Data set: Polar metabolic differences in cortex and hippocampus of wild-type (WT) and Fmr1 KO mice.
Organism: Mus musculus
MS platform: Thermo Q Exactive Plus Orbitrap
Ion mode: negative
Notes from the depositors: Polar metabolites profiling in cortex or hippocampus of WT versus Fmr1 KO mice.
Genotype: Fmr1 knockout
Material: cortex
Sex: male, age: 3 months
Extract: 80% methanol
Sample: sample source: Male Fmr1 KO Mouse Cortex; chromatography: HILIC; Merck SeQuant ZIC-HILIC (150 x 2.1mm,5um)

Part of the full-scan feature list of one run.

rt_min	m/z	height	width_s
13.29	166.061	3.0e4	19
13.31	232.924	2.5e5	207
13.31	235.079	1.2e5	28
13.31	301.051	5.9e4	29
13.31	258.157	5.4e4	25
13.31	124.050	4.9e4	19
13.33	109.039	2.3e5	7
13.33	130.086	2.3e5	16
13.33	121.051	8.4e4	29
13.33	213.084	5.1e4	25
13.33	198.078	3.2e4	19
13.33	152.071	3.1e4	108
13.36	107.035	3.2e5	19
13.36	132.056	1.9e5	30
13.36	148.051	1.2e5	12
13.36	131.035	6.4e4	6
13.36	110.035	4.9e4	30
13.36	162.066	4.4e4	29
13.36	201.113	3.4e4	16
13.36	146.071	3.3e4	12
13.36	97.039	3.2e4	23
13.38	90.970	1.8e5	17
13.38	107.024	7.3e4	12
13.38	189.077	4.6e4	17
13.38	202.073	4.4e4	9
13.38	138.066	4.0e4	19
13.38	449.105	3.5e4	19
13.41	124.006	2.3e5	6
13.41	234.921	2.9e4	33
13.48	143.107	2.4e5	12
13.48	133.051	6.2e4	9
13.48	160.051	3.1e4	12
13.50	145.051	1.6e5	6
13.50	122.035	1.1e5	10
13.50	136.051	9.4e4	9
13.50	134.035	8.7e4	30
13.50	157.051	7.2e4	30
13.50	118.040	7.0e4	30
13.50	175.062	5.9e4	10
13.50	147.067	5.5e4	30
13.50	189.077	4.4e4	9
13.50	146.035	4.3e4	7
13.50	172.062	3.7e4	16
13.50	202.073	3.7e4	9
13.50	93.008	3.4e4	10
13.50	117.055	3.2e4	16
13.50	119.024	3.1e4	17
13.50	177.077	2.9e4	9
13.50	116.024	2.9e4	9
13.53	136.949	4.5e4	61
13.55	96.976	8.4e4	16
13.55	145.051	8.3e4	18
13.60	135.044	3.4e4	118
13.65	143.107	2.4e5	4
13.67	166.053	3.1e5	42
13.67	121.028	2.8e5	39
13.70	118.950	5.6e4	101
13.70	198.923	3.1e4	74
13.75	411.090	3.4e4	117
13.80	166.053	3.2e5	4
13.80	90.970	2.1e5	57
13.80	187.119	5.3e4	23
13.82	112.936	1.6e5	7
13.84	235.953	4.0e4	112
13.84	132.867	2.9e4	63
13.87	88.039	3.1e5	19
13.87	130.086	2.0e5	19
13.89	80.964	6.2e4	16
13.89	286.912	4.4e4	31
13.89	116.034	3.4e4	10
13.92	123.044	1.6e5	144
13.92	162.960	9.6e4	39
13.94	143.107	2.4e5	13
13.94	103.039	3.3e4	143
13.97	118.040	8.5e4	15
13.97	146.071	4.2e4	19
13.97	116.958	3.4e4	85
13.97	228.089	3.3e4	4
13.99	166.053	3.4e5	13
13.99	121.028	2.9e5	39
13.99	133.051	6.8e4	12
13.99	210.931	4.3e4	86
13.99	187.062	4.0e4	10
14.01	131.035	7.7e4	6
14.01	93.008	4.2e4	7
14.04	114.932	5.8e4	19
14.04	674.607	3.4e4	3
14.06	639.365	4.2e4	7
14.09	107.035	3.5e5	13
14.09	166.053	3.2e5	4
14.09	109.039	2.5e5	19
14.09	122.035	1.5e5	4
14.09	148.051	1.1e5	15
14.09	134.035	1.1e5	12
14.09	136.051	9.6e4	15
14.09	121.051	9.1e4	15
14.09	107.024	6.5e4	6
14.09	147.067	5.8e4	15
14.09	175.062	5.7e4	15
14.09	124.050	5.2e4	12
14.09	254.982	5.1e4	19
14.09	137.035	4.9e4	28
14.09	639.207	4.8e4	4
14.09	162.066	4.5e4	13
14.09	172.062	4.4e4	4
14.09	202.073	3.8e4	12
14.09	99.019	3.4e4	12
14.11	130.040	1.0e5	15
14.11	639.310	5.9e4	4
14.11	674.884	3.1e4	7
14.11	86.023	3.1e4	83
14.14	639.258	4.4e4	7
14.14	639.416	3.1e4	6
14.16	80.964	7.1e4	39
14.19	96.976	9.6e4	47
14.19	152.926	3.9e4	133
14.19	89.020	3.1e4	77
14.21	674.773	3.7e4	16
14.21	134.972	3.0e4	61
14.26	78.958	3.5e5	9
14.26	121.040	2.2e5	56
14.26	130.086	2.1e5	26
14.26	124.050	5.4e4	6
14.26	149.046	4.0e4	10
14.26	146.035	3.5e4	10
14.26	135.029	2.9e4	28
14.28	116.927	1.8e5	29
14.28	639.153	3.6e4	3
14.28	174.961	3.1e4	20
14.31	143.107	2.3e5	12
14.31	310.902	3.4e4	73
14.33	186.078	5.8e4	13
14.33	160.051	3.9e4	12
14.33	144.056	3.9e4	13
14.33	119.024	3.1e4	6
14.38	78.958	3.2e5	7
14.40	208.934	8.9e4	153
14.43	88.039	3.2e5	32
14.43	109.039	2.5e5	13
14.43	143.107	2.5e5	9
14.43	145.051	1.6e5	6
14.43	131.035	9.2e4	4
14.43	157.051	9.1e4	6
14.43	133.051	6.7e4	7
14.43	150.066	6.6e4	13
14.43	162.066	5.9e4	6
14.43	187.062	5.6e4	6
14.43	146.081	4.2e4	29
14.43	133.040	3.8e4	4
14.43	146.071	2.9e4	18
14.45	78.958	3.2e5	6
14.45	162.960	1.2e5	37
14.48	192.919	4.7e4	140
14.50	292.892	6.3e4	194
14.53	78.958	3.0e5	6
14.57	130.086	1.7e5	7
14.57	145.051	8.5e4	6
14.57	201.113	3.2e4	91
14.65	143.107	2.4e5	10
14.65	137.060	3.5e4	277
14.67	220.178	3.7e4	19
14.70	78.958	3.0e5	10
14.70	135.029	3.2e4	10
14.70	127.050	3.1e4	28
14.72	130.086	1.7e5	12
14.72	94.992	1.7e5	66
14.72	91.029	9.7e4	16
14.72	202.073	3.9e4	20
14.72	119.024	3.8e4	22
14.72	126.091	2.9e4	44
14.75	148.051	1.3e5	12
14.75	131.035	1.3e5	4
14.75	150.066	7.5e4	22
14.75	186.078	7.1e4	19
14.75	149.046	6.1e4	20
14.75	216.089	4.1e4	13
14.75	198.078	3.5e4	12
14.75	201.077	3.0e4	12
14.75	184.062	2.9e4	12
14.82	131.035	9.7e4	6
14.82	93.008	7.3e4	13
14.82	172.062	4.3e4	12
14.84	196.928	4.8e4	139
14.87	125.899	3.1e4	15
14.89	313.931	4.5e4	167
14.89	93.016	3.9e4	120
14.94	121.040	2.1e5	29
14.94	130.086	1.7e5	13
14.94	131.035	8.3e4	9
14.94	116.024	3.9e4	19
14.94	133.040	3.7e4	23
14.96	143.107	2.6e5	16
15.04	96.968	2.9e5	56
15.04	123.901	8.0e4	57
15.06	121.028	2.7e5	26
15.06	94.992	2.0e5	22
15.11	132.056	3.2e5	37
15.11	145.051	2.2e5	9
15.11	83.024	2.1e5	28
15.11	148.051	1.7e5	19
15.11	91.029	1.6e5	22
15.11	134.035	1.5e5	9
15.11	131.035	1.5e5	6
15.11	136.051	1.3e5	39
15.11	175.062	1.0e5	29
15.11	107.024	8.1e4	39
15.11	124.050	7.6e4	25
15.11	162.066	7.5e4	26
15.11	160.051	7.3e4	7
15.11	172.062	6.2e4	7
15.11	202.073	5.7e4	7
15.11	144.056	5.2e4	37
15.11	166.061	5.1e4	6
15.11	125.034	4.9e4	18
15.11	177.077	4.9e4	38
15.11	164.046	4.8e4	6
15.11	201.077	4.8e4	26
15.11	99.019	4.2e4	34
15.11	188.057	4.0e4	4
15.11	146.071	4.0e4	47
15.11	123.019	3.8e4	25
15.11	127.050	3.7e4	22
15.11	135.055	3.7e4	4
15.11	150.030	3.5e4	32
15.11	191.057	3.4e4	4
15.11	152.046	3.4e4	7
15.11	228.089	3.2e4	4
15.11	140.046	3.1e4	6
15.11	139.050	3.0e4	23
15.11	178.061	3.0e4	7
15.11	225.089	2.9e4	4
15.11	89.013	2.9e4	6
15.14	121.028	2.7e5	9
15.16	134.046	1.1e5	28
15.16	113.054	3.3e4	10
15.18	169.123	2.9e4	35
15.21	130.086	1.6e5	7
15.21	131.035	9.4e4	10
15.26	171.067	1.1e5	31
15.26	150.066	8.0e4	37
15.28	121.028	2.4e5	6
15.28	157.051	9.1e4	25
15.28	147.067	7.8e4	39
15.28	133.040	4.7e4	34
15.28	198.078	4.1e4	25
15.28	216.089	3.7e4	25
15.31	174.066	3.0e4	15
15.33	143.107	2.5e5	13
15.33	117.927	1.4e5	50
15.33	146.035	4.7e4	28
15.33	93.008	4.6e4	34
15.33	184.062	3.0e4	13
15.35	90.970	2.2e5	73
15.35	129.091	2.0e5	268
15.35	131.035	1.2e5	9
15.35	173.046	4.5e4	37
15.35	116.024	4.1e4	15
15.38	133.051	9.4e4	38
15.40	123.044	1.6e5	89
15.43	143.107	2.4e5	4
15.43	199.097	3.3e4	57
15.48	130.086	1.7e5	16
15.48	125.899	3.1e4	26
15.50	121.028	2.9e5	60
15.50	143.107	2.5e5	6
15.50	121.040	2.4e5	73
15.55	130.086	1.6e5	9
15.55	131.035	9.0e4	6
15.60	143.107	2.7e5	6
15.62	131.035	1.0e5	10
15.65	213.143	2.9e4	6
15.67	90.970	2.1e5	34
15.67	129.091	1.9e5	26
15.70	155.107	3.3e4	39
15.72	93.008	3.2e4	7
15.72	113.060	2.9e4	37
15.74	132.867	3.4e4	7
15.77	88.039	2.4e5	25
15.82	94.992	2.3e5	6
15.82	78.958	2.2e5	20
15.84	132.056	1.5e5	6
15.87	143.107	2.4e5	12
15.89	166.053	3.2e5	15
15.89	122.035	1.3e5	9
15.89	131.035	1.2e5	6
15.89	134.035	1.2e5	19
15.89	130.040	1.0e5	9
15.89	119.024	5.0e4	12
15.89	187.062	5.0e4	19
15.89	161.045	4.7e4	12
15.89	198.078	3.6e4	12
15.89	164.046	3.3e4	10
15.89	120.019	3.3e4	7
15.89	150.030	3.2e4	7
15.89	174.066	2.9e4	9
15.91	157.051	1.0e5	7
15.91	173.046	5.8e4	7
15.91	172.062	5.2e4	7
15.91	202.073	5.0e4	12
15.91	133.040	5.0e4	13
15.91	146.035	4.7e4	16
15.91	146.071	4.1e4	7
15.91	201.077	3.8e4	15
15.91	116.024	3.6e4	6
15.91	190.073	3.6e4	6
15.91	188.057	3.5e4	4
15.91	216.089	3.3e4	22
15.94	162.956	3.2e4	9
15.94	125.899	3.1e4	16
16.04	94.992	2.5e5	6
16.06	112.050	3.2e5	7
16.06	166.053	3.1e5	9
16.06	109.039	2.7e5	20
16.11	117.927	1.9e5	39
16.11	131.035	8.2e4	6
16.26	94.992	2.7e5	10
16.26	132.056	2.4e5	7
16.33	166.053	3.5e5	23
16.33	107.035	3.1e5	6
16.33	117.927	2.4e5	13
16.35	78.958	2.0e5	18
16.35	83.024	1.8e5	23
16.35	131.035	1.2e5	9
16.38	143.107	2.5e5	6
16.38	173.046	4.2e4	13
16.38	164.046	3.9e4	19
16.38	184.062	3.6e4	6
16.38	139.050	3.5e4	13
16.38	190.073	3.5e4	19
16.38	150.030	3.3e4	18
16.38	158.046	3.2e4	9
16.45	94.992	2.8e5	6
16.45	198.078	4.4e4	13
